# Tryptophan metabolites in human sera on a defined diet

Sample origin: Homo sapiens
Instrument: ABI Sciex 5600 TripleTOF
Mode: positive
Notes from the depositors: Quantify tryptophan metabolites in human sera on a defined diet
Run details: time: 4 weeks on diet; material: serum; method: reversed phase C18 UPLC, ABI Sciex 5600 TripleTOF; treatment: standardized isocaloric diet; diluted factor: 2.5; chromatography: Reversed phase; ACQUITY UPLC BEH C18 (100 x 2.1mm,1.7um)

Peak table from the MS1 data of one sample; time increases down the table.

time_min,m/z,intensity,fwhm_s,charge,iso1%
10.01,120.091,1.1e2,46,-,-
10.01,188.073,1.0e2,16,-,-
10.01,103.964,9.0e1,44,-,-
10.01,86.103,7.0e1,37,-,-
10.04,181.139,4.8e2,11,-,-
10.04,315.215,3.2e2,16,-,-
10.04,163.127,3.1e2,9,-,-
10.04,97.072,1.6e2,9,-,-
10.04,366.269,1.5e2,14,-,-
10.04,111.126,8.5e1,14,-,-
10.04,309.163,5.5e1,21,-,-
10.04,102.962,4.4e1,18,-,-
10.08,217.128,7.7e2,11,-,-
10.08,213.135,5.4e2,9,-,-
10.08,126.972,4.9e2,25,-,-
10.08,287.171,4.3e2,14,-,-
10.08,227.152,4.3e2,9,-,-
10.08,267.150,4.3e2,11,-,-
10.08,393.316,4.3e2,7,-,-
10.08,145.943,4.2e2,53,-,-
10.08,477.357,4.2e2,21,-,-
10.08,186.975,3.8e2,21,-,-
10.08,173.095,3.6e2,23,-,-
10.08,222.170,3.6e2,16,-,-
10.08,367.343,3.5e2,14,-,-
10.08,195.123,3.5e2,16,-,-
10.08,332.250,3.3e2,18,-,-
10.08,433.326,3.3e2,14,-,-
10.08,336.167,3.2e2,14,-,-
10.08,122.975,2.9e2,11,-,-
10.08,114.100,2.9e2,25,-,-
10.08,193.140,2.7e2,28,-,-
10.08,277.169,2.7e2,14,-,-
10.08,203.073,2.6e2,21,-,-
10.08,159.978,2.4e2,41,-,-
10.08,271.291,2.4e2,11,-,-
10.08,323.189,2.3e2,11,-,-
10.08,275.191,2.2e2,14,-,-
10.08,311.180,2.1e2,11,-,-
10.08,193.103,2.0e2,18,-,-
10.08,187.077,2.0e2,41,-,-
10.08,143.119,1.9e2,14,-,-
10.08,140.081,1.9e2,60,-,-
10.08,172.993,1.9e2,25,-,-
10.08,94.973,1.9e2,23,-,-
10.08,186.240,1.9e2,9,-,-
10.08,225.983,1.7e2,9,-,-
10.08,110.069,1.7e2,32,-,-
10.08,257.274,1.7e2,21,-,-
10.08,274.121,1.3e2,28,-,-
10.08,157.981,1.3e2,23,-,-
10.08,132.077,1.1e2,25,-,-
10.08,183.119,1.1e2,32,-,-
10.08,183.093,9.7e1,16,-,-
10.08,91.513,9.2e1,14,-,-
10.08,99.956,8.6e1,44,-,-
10.12,299.171,2.7e2,14,-,-
10.12,117.968,1.6e2,21,-,-
10.12,177.072,7.8e1,18,-,-
10.12,270.307,7.6e1,23,-,-
10.12,145.063,6.5e1,16,-,-
10.20,126.975,3.4e2,46,-,-
10.20,167.086,5.7e1,18,-,-
10.24,150.141,2.2e2,34,-,-
10.24,97.961,2.1e2,18,-,-
10.24,169.102,1.8e2,39,-,-
10.24,167.159,1.8e2,18,-,-
10.24,187.115,1.6e2,21,-,-
10.24,91.061,1.6e2,41,-,-
10.24,165.142,1.6e2,28,-,-
10.24,136.124,1.5e2,120,-,-
10.24,167.932,1.4e2,44,-,-
10.24,169.137,9.4e1,28,-,-
10.24,123.127,8.5e1,32,-,-
10.24,164.159,8.1e1,14,-,-
10.24,197.133,7.6e1,21,-,-
10.27,151.089,4.3e2,18,-,-
10.27,375.275,3.4e2,25,-,-
10.27,345.227,2.0e2,18,-,-
10.27,297.197,1.3e2,14,-,-
10.27,392.332,1.2e2,51,-,-
10.27,251.190,1.1e2,53,-,-
10.27,341.196,1.0e2,16,-,-
10.27,225.171,1.0e2,18,-,-
10.27,94.072,9.4e1,55,-,-
10.27,225.280,8.1e1,14,-,-
10.27,186.167,6.8e1,14,-,-
10.35,53.016,3.1e2,44,-,-
10.35,223.154,2.5e2,28,-,-
10.35,351.272,1.9e2,25,-,-
10.35,69.998,1.9e2,57,-,-
10.35,70.996,9.6e1,57,-,-
10.35,74.065,7.9e1,32,-,-
10.39,255.186,6.1e2,18,-,-
10.39,330.300,5.8e2,14,-,-
10.39,207.157,5.7e2,18,-,-
10.39,273.198,4.7e2,28,-,-
10.39,253.168,3.4e2,16,-,-
10.39,182.980,3.0e2,18,-,-
10.39,167.124,2.8e2,18,-,-
10.39,158.016,1.9e2,25,-,-
10.39,129.080,1.6e2,64,-,-
10.39,111.053,1.4e2,28,-,-
10.39,348.255,1.4e2,23,-,-
10.39,317.174,1.3e2,14,-,-
10.39,128.980,1.2e2,55,-,-
10.39,298.166,1.1e2,14,-,-
10.39,351.215,1.1e2,16,-,-
10.39,165.107,9.3e1,21,-,-
10.43,334.272,8.0e2,34,-,-
10.43,383.334,6.7e2,9,1,27
10.43,95.093,4.1e2,18,-,-
10.43,373.262,3.7e2,18,-,-
10.43,137.145,1.8e2,16,-,-
10.43,119.097,1.4e2,23,-,-
10.43,81.075,1.3e2,23,-,-
10.43,133.113,1.3e2,16,-,-
10.43,241.130,1.0e2,18,-,-
10.43,105.078,9.5e1,41,-,-
10.43,85.001,8.4e1,106,-,-
10.43,99.088,6.7e1,9,-,-
10.43,133.941,5.1e1,28,-,-
10.47,84.052,3.1e2,12,-,-
10.47,252.163,2.6e2,21,-,-
10.47,291.187,2.1e2,18,-,-
10.47,158.132,2.0e2,21,-,-
10.47,171.094,1.6e2,16,-,-
10.47,123.065,1.3e2,16,-,-
10.47,110.017,9.0e1,16,-,-
10.47,96.052,6.1e1,28,-,-
10.50,98.969,6.4e2,46,-,-
10.50,114.980,2.3e2,14,-,-
10.50,305.191,1.8e2,25,-,-
10.50,385.225,5.8e1,21,-,-
10.54,350.269,7.2e2,25,-,-
10.54,136.073,5.5e2,14,-,-
10.54,115.973,5.1e2,18,-,-
10.54,313.178,4.7e2,9,-,-
10.54,387.280,4.5e2,18,-,-
10.54,113.972,4.2e2,46,-,-
10.54,276.262,4.1e2,23,-,-
10.54,100.964,4.0e2,12,-,-
10.54,239.114,3.8e2,14,-,-
10.54,185.134,3.2e2,14,-,-
10.54,141.970,3.2e2,16,-,-
10.54,157.980,2.6e2,14,-,-
10.54,99.976,2.6e2,46,-,-
10.54,263.190,2.6e2,16,-,-
10.54,211.154,2.2e2,21,-,-
10.54,224.089,1.8e2,7,-,-
10.54,157.098,1.6e2,14,-,-
10.54,188.073,1.4e2,30,-,-
10.54,183.156,1.3e2,53,-,-
10.54,93.075,1.2e2,12,-,-
10.54,239.262,1.2e2,37,-,-
10.58,297.238,6.0e2,12,-,-
10.58,227.150,1.4e2,9,-,-
10.58,355.148,1.1e2,60,-,-
10.62,191.124,6.9e1,16,-,-
10.66,391.328,5.2e2,32,-,-
10.66,279.186,4.7e2,14,-,-
10.66,370.396,3.8e2,30,-,-
10.66,255.184,3.3e2,16,-,-
10.66,321.203,2.7e2,18,-,-
10.66,335.272,1.5e2,18,-,-
10.66,413.348,1.0e2,23,-,-
10.66,323.219,9.1e1,32,-,-
10.66,144.079,6.6e1,37,-,-
10.73,248.189,5.5e2,25,-,-
10.73,155.120,5.3e2,11,-,-
10.73,80.055,4.4e2,129,-,-
10.73,292.258,2.9e2,37,-,-
10.73,325.236,2.8e2,16,-,-
10.73,413.314,2.1e2,37,-,-
10.73,109.110,2.1e2,11,-,-
10.73,237.134,1.9e2,18,-,-
10.73,197.137,1.5e2,28,-,-
10.73,195.121,1.1e2,25,-,-
10.73,126.067,9.8e1,25,-,-
10.77,261.137,7.1e2,14,-,-
10.77,251.152,4.4e2,18,-,-
10.77,300.178,1.9e2,16,-,-
10.77,163.090,1.6e2,32,-,-
10.77,270.307,1.1e2,21,-,-
10.81,153.104,7.3e2,9,-,-
10.81,107.094,6.5e2,9,-,-
10.81,135.092,5.4e2,14,-,-
10.81,383.246,5.2e2,18,-,-
10.81,228.220,1.4e2,23,-,-
10.85,404.193,3.2e2,18,-,-
10.85,302.237,1.4e2,23,-,-
10.85,360.254,1.0e2,14,-,-
10.89,341.231,6.1e2,39,-,-
10.89,223.117,4.3e2,14,-,-
10.89,301.233,3.1e2,16,-,-
10.96,407.335,6.0e2,9,1,22
10.96,367.338,4.3e2,11,-,-
10.96,329.231,3.3e2,11,1,31
10.96,253.206,8.6e1,25,-,-
11.00,159.979,1.0e2,14,-,-
11.04,199.153,6.1e2,14,-,-
11.04,313.174,4.4e2,25,-,-
11.04,308.255,3.5e2,11,-,-
11.04,227.151,2.8e2,11,-,-
11.04,291.189,1.2e2,11,-,-
11.04,333.201,9.7e1,28,-,-
11.04,265.210,7.0e1,14,-,-
11.04,263.196,5.8e1,11,-,-
11.08,383.248,6.6e2,9,-,-
11.08,315.215,4.7e2,14,-,-
11.08,355.304,3.9e2,32,-,-
11.08,210.131,3.0e2,7,-,-
11.08,153.142,1.8e2,25,-,-
11.08,213.131,1.6e2,11,-,-
11.08,239.187,1.6e2,32,-,-
11.08,241.277,1.6e2,85,-,-
11.08,207.195,9.8e1,32,-,-
11.08,145.967,9.0e1,14,-,-
11.08,323.180,8.7e1,11,-,-
11.12,382.280,6.5e2,7,-,-
11.12,342.227,3.6e2,14,-,-
11.12,289.171,3.1e2,14,-,-
11.12,69.049,2.4e2,23,-,-
11.12,222.170,1.7e2,23,-,-
11.12,71.934,1.4e2,39,-,-
11.12,170.133,1.3e2,30,-,-
11.12,351.217,1.1e2,21,-,-
11.12,157.098,8.6e1,39,-,-
11.12,165.107,7.5e1,14,-,-
11.12,141.103,6.8e1,16,-,-
11.16,130.977,7.9e2,23,-,-
11.16,243.184,6.6e2,21,-,-
11.16,117.944,4.0e2,23,-,-
11.16,145.943,3.6e2,25,-,-
11.16,89.946,3.5e2,23,-,-
11.16,223.191,2.9e2,12,-,-
11.16,115.973,2.7e2,23,-,-
11.16,236.963,2.4e2,21,-,-
11.16,155.121,2.4e2,21,-,-
11.16,140.105,1.4e2,21,-,-
11.16,130.097,6.0e1,30,-,-
11.19,98.969,4.4e2,23,-,-
11.19,56.053,2.5e2,21,-,-
11.19,69.998,1.9e2,21,-,-
11.19,301.178,1.4e2,28,-,-
11.19,67.033,1.3e2,21,-,-
11.19,55.937,1.3e2,78,-,-
11.19,99.977,1.2e2,21,-,-
11.19,321.202,1.2e2,41,-,-
11.19,188.073,1.0e2,23,-,-
11.19,203.073,1.0e2,23,-,-
11.19,119.096,6.4e1,23,-,-
11.19,102.099,6.4e1,30,-,-
11.23,122.107,7.2e2,21,-,-
11.23,112.965,7.1e2,23,-,-
11.23,80.055,4.0e2,18,-,-
11.23,100.963,3.6e2,14,-,-
11.23,385.351,2.9e2,21,-,-
11.23,117.969,2.9e2,9,-,-
11.23,108.089,2.5e2,23,-,-
11.23,114.981,2.1e2,18,-,-
11.23,126.970,1.8e2,14,-,-
11.23,385.231,1.7e2,23,-,-
11.23,104.017,1.5e2,16,-,-
11.23,110.069,1.4e2,14,-,-
11.23,237.137,1.4e2,14,-,-
11.23,129.064,1.3e2,18,-,-
11.23,91.061,1.3e2,28,-,-
11.23,94.973,1.2e2,23,-,-
11.23,132.076,1.0e2,16,-,-
11.23,103.964,9.1e1,25,-,-
11.23,97.071,5.8e1,21,-,-
11.27,235.157,5.6e2,9,-,-
11.27,277.170,3.7e2,18,-,-
11.27,61.043,3.1e2,16,-,-
11.27,299.215,3.1e2,14,-,-
11.27,61.012,2.8e2,14,-,-
11.27,55.012,2.5e2,23,-,-
11.27,384.340,2.2e2,32,-,-
11.27,305.188,2.1e2,37,-,-
11.27,128.962,1.9e2,18,-,-
11.27,395.372,1.5e2,23,-,-
11.27,353.357,1.2e2,39,-,-
11.27,94.072,9.4e1,21,-,-
11.27,84.050,8.7e1,23,-,-
11.27,370.230,8.0e1,23,-,-
11.27,172.994,6.4e1,23,-,-
11.27,113.044,6.3e1,18,-,-
11.27,81.076,6.2e1,14,-,-
11.27,239.260,5.8e1,18,-,-
11.27,102.021,5.2e1,18,-,-
11.31,229.166,5.4e2,18,-,-
11.31,225.170,5.1e2,9,-,-
11.31,207.157,4.9e2,14,-,-
11.31,217.127,4.3e2,28,-,-
11.31,345.260,4.2e2,21,-,-
11.31,390.298,4.1e2,14,-,-
11.31,293.168,3.4e2,9,-,-
11.31,265.168,3.1e2,14,-,-
11.31,118.096,3.0e2,23,-,-
11.31,367.308,2.3e2,18,-,-
11.31,313.235,2.1e2,16,-,-
11.31,209.136,1.8e2,14,-,-
11.31,367.216,1.5e2,18,-,-
11.31,142.979,1.4e2,21,-,-
11.31,271.180,1.4e2,18,-,-
11.31,393.256,1.3e2,11,-,-
11.31,339.307,1.3e2,16,-,-
11.31,223.155,1.2e2,11,-,-
11.31,149.106,1.1e2,53,-,-
11.31,156.980,9.8e1,28,-,-
11.31,234.006,9.3e1,32,-,-
11.35,239.150,6.4e2,14,-,-
11.35,237.171,5.5e2,16,-,-
11.35,149.037,5.5e2,11,-,-
11.35,221.175,5.5e2,9,-,-
11.35,124.975,5.4e2,23,-,-
11.35,407.334,5.2e2,14,-,-
11.35,343.246,4.8e2,14,-,-
11.35,367.335,4.0e2,11,1,32
11.35,220.202,2.0e2,30,-,-
11.35,279.123,1.6e2,37,-,-
11.35,336.167,1.2e2,23,-,-
11.35,311.218,1.1e2,14,-,-
11.35,56.968,1.1e2,62,-,-
11.35,183.156,1.0e2,30,-,-
11.39,126.974,4.2e2,12,-,-
11.39,357.230,3.3e2,9,-,-
11.39,173.095,2.7e2,32,-,-
11.39,167.123,2.5e2,18,-,-
11.39,135.093,2.4e2,25,-,-
11.39,153.104,2.2e2,23,-,-
11.39,271.291,1.9e2,14,-,-
11.39,341.229,1.9e2,21,-,-
11.39,107.094,1.7e2,16,-,-
11.39,337.199,1.6e2,14,-,-
11.39,169.138,1.1e2,30,-,-
11.39,464.342,9.4e1,16,-,-
11.42,429.294,8.2e2,14,-,-
11.42,326.267,4.6e2,16,-,-
11.42,303.265,3.1e2,18,-,-
11.42,383.336,2.0e2,34,-,-
11.42,393.340,2.0e2,28,-,-
11.42,470.362,1.8e2,16,-,-
11.42,359.240,1.8e2,21,-,-
11.42,351.342,1.5e2,41,-,-
11.42,381.320,1.1e2,34,-,-
11.46,297.293,6.1e2,18,1,17
11.46,267.234,4.4e2,23,-,-
11.46,387.280,4.1e2,18,-,-
11.46,427.280,2.6e2,18,-,-
11.46,392.332,2.2e2,12,-,-
11.46,443.275,2.2e2,18,-,-
11.46,368.282,2.1e2,14,-,-
11.46,381.229,1.8e2,23,-,-
11.46,428.370,1.6e2,14,-,-
11.46,411.341,1.5e2,18,-,-
11.46,465.494,1.4e2,14,-,-
11.46,277.245,8.4e1,12,-,-
11.50,445.293,7.9e2,9,-,-
11.50,309.201,6.3e2,18,1,18
11.50,279.262,3.8e2,18,-,-
11.50,269.203,2.6e2,21,-,-
11.50,401.295,2.2e2,18,-,-
11.54,419.275,1.4e2,14,-,-
11.58,56.053,4.4e2,14,-,-
11.58,292.258,3.6e2,18,-,-
11.58,323.182,2.2e2,14,-,-
11.62,401.261,6.6e2,39,1,28
11.62,441.295,4.9e2,18,-,-
11.62,416.262,3.4e2,14,-,-
11.62,477.358,3.2e2,21,-,-
11.62,383.214,2.5e2,7,-,-
11.62,208.965,2.5e2,46,-,-
11.62,155.121,2.3e2,34,-,-
11.62,336.168,2.3e2,28,-,-
11.62,261.165,2.2e2,32,-,-
11.62,186.975,2.2e2,30,-,-
11.62,281.203,2.1e2,11,-,-
11.62,312.286,1.7e2,39,-,-
11.62,409.270,1.6e2,21,-,-
11.62,213.170,1.5e2,23,-,-
11.62,119.096,1.5e2,23,-,-
11.62,159.980,1.3e2,14,-,-
11.62,298.203,1.1e2,11,-,-
11.62,102.099,1.0e2,23,-,-
11.62,97.073,8.8e1,18,-,-
11.65,366.264,3.7e2,16,-,-
11.65,351.217,1.5e2,21,-,-
11.65,222.170,1.3e2,23,-,-
11.69,153.140,5.0e2,14,-,-
11.69,237.171,3.6e2,14,-,-
11.69,475.345,3.0e2,14,-,-
11.69,135.128,2.9e2,11,-,-
11.69,187.078,2.7e2,32,-,-
11.69,267.186,2.3e2,30,-,-
11.69,195.123,2.2e2,11,-,-
11.69,147.128,1.6e2,39,-,-
11.69,221.141,1.6e2,16,-,-
11.69,97.109,1.4e2,18,-,-
